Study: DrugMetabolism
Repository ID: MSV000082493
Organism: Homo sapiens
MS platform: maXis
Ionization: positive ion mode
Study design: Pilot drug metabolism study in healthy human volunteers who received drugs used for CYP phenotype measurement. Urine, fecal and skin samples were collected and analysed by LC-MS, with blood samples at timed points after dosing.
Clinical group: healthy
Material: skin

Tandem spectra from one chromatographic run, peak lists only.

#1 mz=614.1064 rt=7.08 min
81.025=26
108.081=100
115.070=47
117.087=72
137.105=42
166.124=63
175.129=54
186.121=39
195.803=22
215.147=30
233.173=87
273.180=29
283.268=18
291.214=41
302.206=19
389.269=17
505.338=29
563.376=18

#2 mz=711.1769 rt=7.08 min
99.074=23
108.081=70
117.087=100
157.121=28
166.128=25
175.132=82
206.133=24
215.145=40
224.170=27
233.174=90
244.165=35
253.848=25
365.142=31
389.247=31
447.292=34
707.580=54
708.585=55
709.582=37

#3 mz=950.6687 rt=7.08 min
101.091=43
117.086=42
159.135=53
175.129=64
186.126=40
215.143=55
217.179=35
233.173=44
244.165=100
273.188=50
302.207=40
331.227=60
447.292=48
563.388=42
679.458=36
795.535=36
920.654=29
921.154=57

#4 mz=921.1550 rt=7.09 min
99.076=51
101.091=35
115.071=35
117.086=45
159.135=38
175.131=58
186.121=51
215.145=48
233.173=53
235.158=31
244.164=100
273.187=77
302.208=66
331.227=52
505.346=33
563.379=39
621.423=42
679.461=38

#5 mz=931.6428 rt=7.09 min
117.086=3
159.134=3
186.122=2
244.169=2
309.277=2
389.253=2
447.310=2
448.296=2
505.337=2
563.391=2
621.414=2
679.464=2
737.505=3
738.501=2
928.673=2
929.167=12
929.661=15
931.643=100

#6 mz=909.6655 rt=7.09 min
99.076=42
101.090=27
115.070=41
117.087=70
137.101=29
157.121=45
175.131=100
176.135=19
204.152=38
224.163=24
233.175=79
234.176=26
262.196=44
291.219=55
349.256=38
378.288=17
541.395=19
657.479=25

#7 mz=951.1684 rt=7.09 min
101.091=56
117.087=70
157.098=51
157.121=60
175.130=84
233.168=54
302.209=67
331.225=57
331.730=42
349.255=48
360.252=50
447.307=50
505.344=52
563.374=50
621.425=43
679.465=100
737.496=96
920.655=43

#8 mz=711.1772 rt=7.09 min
81.026=19
99.075=20
101.090=27
108.080=29
115.070=18
117.085=100
137.102=24
173.112=16
175.129=44
195.147=23
206.135=18
215.146=30
233.171=34
273.189=37
298.881=17
447.295=17
707.579=48
708.586=43

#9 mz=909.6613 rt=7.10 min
87.037=19
99.074=33
101.092=19
108.079=23
115.070=26
117.086=77
137.101=35
157.115=20
159.134=38
166.125=26
175.129=97
204.151=44
217.177=23
233.173=100
262.194=58
291.216=59
349.260=21
465.346=21

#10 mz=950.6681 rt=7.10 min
99.076=35
117.086=58
157.119=36
175.130=100
186.121=51
215.145=40
233.175=57
244.166=54
273.185=35
331.227=40
389.261=37
447.294=37
505.333=32
563.376=40
621.409=38
679.462=31
737.500=32
795.551=36

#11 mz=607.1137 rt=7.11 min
87.038=9
99.075=32
101.090=13
108.081=43
115.070=22
117.087=100
118.092=13
137.103=34
157.118=26
166.126=17
175.132=55
176.133=26
233.172=42
291.215=15
349.245=14
367.277=19
407.310=11
425.310=21

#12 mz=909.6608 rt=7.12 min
101.090=34
108.080=33
115.071=32
117.087=85
137.103=24
157.119=22
159.136=29
166.125=19
175.130=100
195.146=18
204.154=35
233.173=82
234.179=15
262.194=40
291.216=65
309.281=14
349.260=30
425.311=17

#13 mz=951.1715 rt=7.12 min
117.086=90
157.102=49
159.135=61
175.131=79
186.119=63
215.145=77
233.175=82
244.166=70
273.187=100
302.210=94
331.222=52
389.265=57
563.380=52
621.416=56
679.463=67
737.504=50
920.651=49
921.154=72

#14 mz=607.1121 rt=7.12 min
99.076=20
108.082=35
115.069=12
117.086=100
118.090=9
137.106=34
138.103=9
146.102=8
166.123=17
175.130=66
176.130=10
204.150=10
233.175=43
234.174=13
291.214=13
349.255=11
367.271=8
425.309=11

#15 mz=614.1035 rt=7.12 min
81.025=28
99.074=44
108.081=61
117.087=60
137.102=95
166.124=70
175.131=86
186.122=50
195.145=28
206.137=26
215.150=53
233.175=50
244.166=27
283.265=29
447.301=25
563.373=25
611.464=100
612.465=39

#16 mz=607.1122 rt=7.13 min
87.039=24
99.074=20
108.081=40
115.070=17
117.087=100
118.089=9
137.101=43
157.125=14
166.122=8
173.114=8
175.130=81
176.134=9
204.151=10
233.173=32
291.213=14
292.219=10
367.273=10
605.510=8

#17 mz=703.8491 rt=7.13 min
87.039=28
99.075=29
101.091=24
108.081=40
117.085=100
137.103=23
157.118=35
159.136=16
166.125=34
175.129=98
176.134=18
204.154=15
233.173=50
291.215=35
309.285=14
365.135=16
367.266=17
700.582=21

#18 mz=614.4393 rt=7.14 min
99.074=33
108.081=100
117.087=93
137.104=73
157.120=39
166.127=81
175.132=74
195.148=37
195.804=35
196.140=33
215.147=42
233.176=49
244.165=30
253.850=45
389.254=55
447.291=30
505.335=39
611.460=39

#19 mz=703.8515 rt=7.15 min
87.038=15
99.076=19
103.072=16
108.082=41
115.071=36
117.087=98
137.104=52
157.118=18
159.136=16
166.123=50
175.131=100
176.134=16
195.146=31
233.173=54
283.264=26
291.217=31
309.282=16
700.583=14

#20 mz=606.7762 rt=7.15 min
87.038=36
87.073=9
99.076=34
101.094=17
108.080=89
115.070=25
117.086=100
137.103=65
166.123=47
175.130=54
176.138=9
204.149=18
224.171=16
231.159=9
233.171=53
291.213=21
425.306=11
541.392=8

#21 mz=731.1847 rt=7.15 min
87.039=26
99.076=49
108.080=48
115.071=29
117.086=100
157.119=25
159.138=24
175.132=67
215.145=27
217.175=30
233.175=93
244.164=32
273.187=52
291.215=36
447.297=39
505.327=26
563.370=27
729.487=29

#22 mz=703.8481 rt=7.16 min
99.075=16
101.090=20
108.081=40
115.070=26
117.086=100
137.104=32
157.118=22
159.134=14
166.124=38
175.130=86
195.145=17
204.153=14
233.173=60
262.191=10
283.264=17
291.215=24
349.259=15
425.315=10

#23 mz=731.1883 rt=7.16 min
87.038=35
101.092=52
108.080=25
117.086=100
137.104=25
159.133=47
166.127=35
175.130=47
186.121=20
233.174=61
309.279=56
395.280=20
447.294=26
505.331=25
563.374=54
621.415=33
679.459=44
727.595=22

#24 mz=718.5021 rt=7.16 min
101.090=46
108.082=40
117.088=54
157.124=34
175.131=68
217.178=45
233.174=47
244.163=35
273.195=37
283.263=65
302.210=45
380.250=54
409.768=39
438.287=100
438.791=43
447.285=38
467.309=37
496.324=31

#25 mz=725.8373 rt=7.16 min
87.039=17
108.082=18
115.070=14
117.086=53
137.102=25
157.117=19
159.139=15
166.122=11
175.130=57
176.132=14
204.153=15
233.173=33
244.166=11
291.217=27
447.299=14
663.458=21
724.177=18
725.832=100

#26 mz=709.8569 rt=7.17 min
87.038=24
108.082=28
115.070=24
117.085=59
137.102=31
157.117=24
166.125=60
175.129=73
186.122=33
195.145=46
206.142=29
215.147=34
233.173=75
273.188=25
447.295=26
505.337=34
563.377=23
707.581=100

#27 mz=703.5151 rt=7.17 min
99.076=27
101.090=20
108.080=46
115.072=12
117.086=100
137.102=32
157.120=17
159.136=16
166.124=27
175.131=99
176.131=13
195.149=16
204.152=14
233.173=51
283.261=13
291.217=21
407.301=12
425.311=13

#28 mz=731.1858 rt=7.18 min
99.076=31
108.080=46
115.070=24
117.086=93
137.103=52
157.117=37
159.134=55
175.130=100
195.149=26
204.152=24
233.177=63
273.179=30
309.277=37
389.248=51
447.296=30
563.375=30
679.460=32
729.477=49

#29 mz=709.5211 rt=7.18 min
99.075=19
108.082=18
115.069=16
117.085=41
137.102=29
159.135=20
166.126=32
175.131=61
195.147=23
215.145=20
224.169=13
233.173=38
273.184=20
365.138=19
447.290=12
505.334=13
563.380=15
707.578=100

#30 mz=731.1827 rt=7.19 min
87.037=25
99.075=37
101.091=31
115.070=27
117.086=80
137.102=62
157.119=27
166.124=34
175.130=100
224.170=37
233.172=54
236.170=30
309.280=48
317.888=32
407.299=23
505.332=35
679.463=39
729.489=33

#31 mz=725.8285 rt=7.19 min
99.075=16
101.089=12
108.079=23
117.086=54
133.081=10
137.104=21
157.118=15
166.123=11
175.131=38
186.121=9
233.173=36
291.210=14
496.335=9
608.394=8
663.450=17
679.460=12
724.190=8
725.830=100

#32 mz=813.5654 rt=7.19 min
81.024=10
101.091=19
115.071=14
117.084=21
159.133=14
175.132=18
207.144=11
217.178=19
233.175=14
236.165=12
255.231=39
283.259=22
525.357=14
654.608=10
811.076=30
811.564=21
811.634=31
813.564=100

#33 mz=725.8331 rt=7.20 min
99.075=12
108.080=11
115.071=12
117.087=36
137.106=14
166.127=7
175.130=31
186.120=9
195.148=6
233.176=19
261.133=7
291.217=14
302.209=7
357.205=7
663.456=15
664.450=7
724.179=8
725.830=100

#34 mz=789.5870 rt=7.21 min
108.082=12
117.087=29
133.081=10
159.135=46
175.132=18
177.113=8
186.121=11
195.146=12
217.180=12
233.172=17
255.233=22
256.229=12
283.261=34
309.278=23
563.380=11
785.602=11
787.615=15
789.586=100

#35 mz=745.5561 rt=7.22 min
99.076=12
101.090=12
117.086=26
137.105=6
159.136=7
166.124=17
175.128=24
188.101=6
204.151=6
233.174=12
291.214=20
309.280=31
310.284=13
722.950=6
742.604=6
743.518=6
743.604=7
745.558=100

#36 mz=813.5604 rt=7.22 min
101.091=16
117.087=15
159.133=21
175.132=16
207.151=13
217.180=12
233.175=10
255.234=20
283.261=42
284.264=9
654.596=8
809.534=11
809.864=10
810.547=16
811.082=20
811.589=27
811.626=39
813.560=100

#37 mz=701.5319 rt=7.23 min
99.075=24
101.090=27
108.081=36
115.070=28
117.089=59
137.103=60
157.119=30
159.135=16
166.124=35
175.129=100
195.148=15
204.152=18
233.172=54
291.216=35
309.282=19
425.312=12
483.349=12
701.535=64

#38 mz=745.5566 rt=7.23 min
101.090=8
108.080=21
115.069=7
117.087=26
137.102=15
166.121=9
173.113=7
175.131=15
178.121=7
233.169=11
261.137=8
262.129=12
309.278=48
343.228=7
367.268=8
663.462=7
742.999=11
745.565=100

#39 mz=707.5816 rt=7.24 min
99.075=18
101.092=20
108.081=41
115.070=25
117.086=100
137.103=32
157.118=18
166.126=37
175.132=69
195.141=13
195.801=22
217.180=11
224.167=13
233.174=62
291.218=21
365.137=14
447.289=15
707.582=87

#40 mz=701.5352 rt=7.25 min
87.037=15
99.075=20
101.092=11
108.081=54
115.072=20
117.086=89
137.103=33
157.118=15
166.124=21
175.131=100
176.133=12
195.146=12
204.150=17
233.170=28
291.217=21
349.260=16
483.352=12
701.531=61

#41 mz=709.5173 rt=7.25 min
99.072=13
101.091=15
108.081=45
115.070=13
117.086=52
137.102=38
157.119=15
166.125=30
175.130=47
195.145=30
195.802=19
215.146=22
224.167=15
233.173=27
365.136=17
563.376=23
621.420=15
707.580=100

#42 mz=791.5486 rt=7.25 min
108.079=17
115.070=13
117.084=30
133.082=13
159.136=12
175.132=30
195.145=12
233.175=28
255.232=53
262.186=13
283.261=32
309.277=38
357.253=15
483.351=11
496.323=13
789.066=22
789.586=51
791.549=100

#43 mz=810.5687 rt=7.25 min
101.088=14
103.069=8
117.087=37
133.080=9
157.117=10
159.132=10
175.133=9
207.144=7
217.180=27
233.173=16
236.165=10
255.227=31
283.257=18
680.471=8
807.563=79
808.065=100
808.565=56
808.662=10

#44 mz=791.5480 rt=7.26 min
99.075=15
117.088=19
137.106=16
157.121=16
159.136=20
160.137=13
166.122=15
175.131=34
217.175=13
233.172=19
255.232=40
283.263=15
291.219=15
309.275=20
447.299=21
789.074=26
789.582=39
791.551=100

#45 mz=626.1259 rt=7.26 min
99.077=2
108.080=4
115.072=3
117.086=10
137.102=1
157.119=2
175.128=4
195.148=3
212.911=2
233.178=2
262.199=1
350.278=1
413.982=2
541.018=3
622.034=13
623.032=100
623.525=2
624.033=19

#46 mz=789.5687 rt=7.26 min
85.097=29
99.076=24
115.075=40
117.087=89
159.134=90
175.129=79
207.150=25
217.183=45
255.230=100
283.260=90
284.264=45
291.207=58
309.274=53
337.238=26
785.607=44
786.626=46
787.531=24
787.626=52

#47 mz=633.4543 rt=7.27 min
99.073=92
101.094=45
108.079=83
117.089=46
137.107=64
157.104=46
159.135=72
166.124=52
173.115=43
175.132=100
177.117=45
239.147=46
283.256=73
284.264=51
291.156=59
331.206=40
630.946=46
631.950=55

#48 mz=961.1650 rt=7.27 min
233.174=3
235.159=3
264.180=4
265.193=4
313.206=3
429.083=4
445.131=4
506.357=4
621.416=5
737.515=7
853.587=4
957.678=4
958.176=17
958.604=4
958.689=23
959.188=18
959.655=27
961.164=100

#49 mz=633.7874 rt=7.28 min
95.080=42
99.075=29
108.082=59
115.069=63
117.085=75
166.126=58
206.141=29
215.173=27
233.173=60
273.182=40
280.262=28
283.259=100
337.095=41
389.246=40
397.385=36
503.324=31
505.338=43
630.453=49

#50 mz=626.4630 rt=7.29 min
87.038=4
101.090=3
108.080=12
115.070=5
117.087=14
137.102=5
157.121=4
166.124=10
175.130=21
176.135=3
195.144=5
204.152=4
233.172=9
291.217=5
541.012=6
622.024=7
623.034=100
624.031=26

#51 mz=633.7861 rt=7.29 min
99.074=29
108.082=100
117.086=77
137.106=65
175.131=84
195.148=41
215.144=37
235.172=31
273.189=31
274.186=28
283.265=56
302.208=51
397.381=33
447.297=70
505.338=35
563.384=37
630.449=30
631.458=36

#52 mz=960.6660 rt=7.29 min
117.087=7
175.132=4
198.061=3
233.174=4
273.182=4
505.335=3
563.380=3
564.390=5
618.975=3
622.415=3
737.509=3
795.529=5
911.630=3
956.682=3
957.195=5
958.183=16
958.698=12
960.661=100

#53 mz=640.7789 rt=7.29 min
117.084=6
146.112=7
157.099=6
157.119=6
175.129=7
186.122=10
228.823=8
248.162=7
354.949=6
391.309=6
448.294=6
467.310=25
468.819=8
496.830=10
545.366=6
637.537=100
638.420=7
638.540=65

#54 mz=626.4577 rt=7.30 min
87.039=4
99.075=6
101.092=3
108.081=16
115.071=9
117.087=23
137.103=15
157.119=5
159.134=3
166.125=11
175.130=19
204.152=3
233.174=18
291.222=5
541.005=3
622.038=8
623.031=100
624.033=20

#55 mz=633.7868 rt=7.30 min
87.037=27
99.074=27
108.081=100
117.086=63
137.103=52
157.102=22
175.128=87
176.788=36
186.123=41
195.144=30
195.802=36
215.125=21
215.149=53
233.174=54
283.262=36
291.214=39
447.295=21
505.330=21

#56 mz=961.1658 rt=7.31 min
101.090=3
175.126=2
186.122=3
355.063=4
371.102=5
389.252=2
505.344=3
563.376=4
583.447=2
621.426=2
737.537=3
796.545=2
911.633=2
958.183=10
958.682=10
959.180=7
959.656=11
961.166=100

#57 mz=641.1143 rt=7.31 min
99.074=20
117.086=27
157.122=24
175.131=27
186.120=35
233.177=21
247.827=19
255.155=17
286.858=19
309.281=39
371.241=19
438.286=26
447.294=21
467.304=25
563.368=18
637.539=100
638.543=98
639.551=50

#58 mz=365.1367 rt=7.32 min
91.959=9
109.058=7
109.095=7
145.083=9
149.026=8
173.042=7
177.019=7
208.927=8
214.966=7
254.129=6
275.931=7
279.083=12
304.227=6
318.047=8
322.940=6
335.168=6
344.248=9
365.140=100

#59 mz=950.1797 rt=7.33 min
87.037=35
99.076=42
117.086=46
175.132=65
186.125=60
215.145=45
233.171=37
244.163=84
273.186=100
302.208=76
331.223=59
360.249=34
389.259=31
505.344=48
563.391=34
621.424=33
679.459=48
795.544=52

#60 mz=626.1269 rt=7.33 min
87.040=6
99.074=6
108.081=17
115.068=5
117.086=35
137.105=13
157.117=10
166.126=9
175.128=19
233.178=12
245.937=9
291.213=9
331.957=8
393.974=6
541.012=7
622.028=12
623.033=100
624.037=19
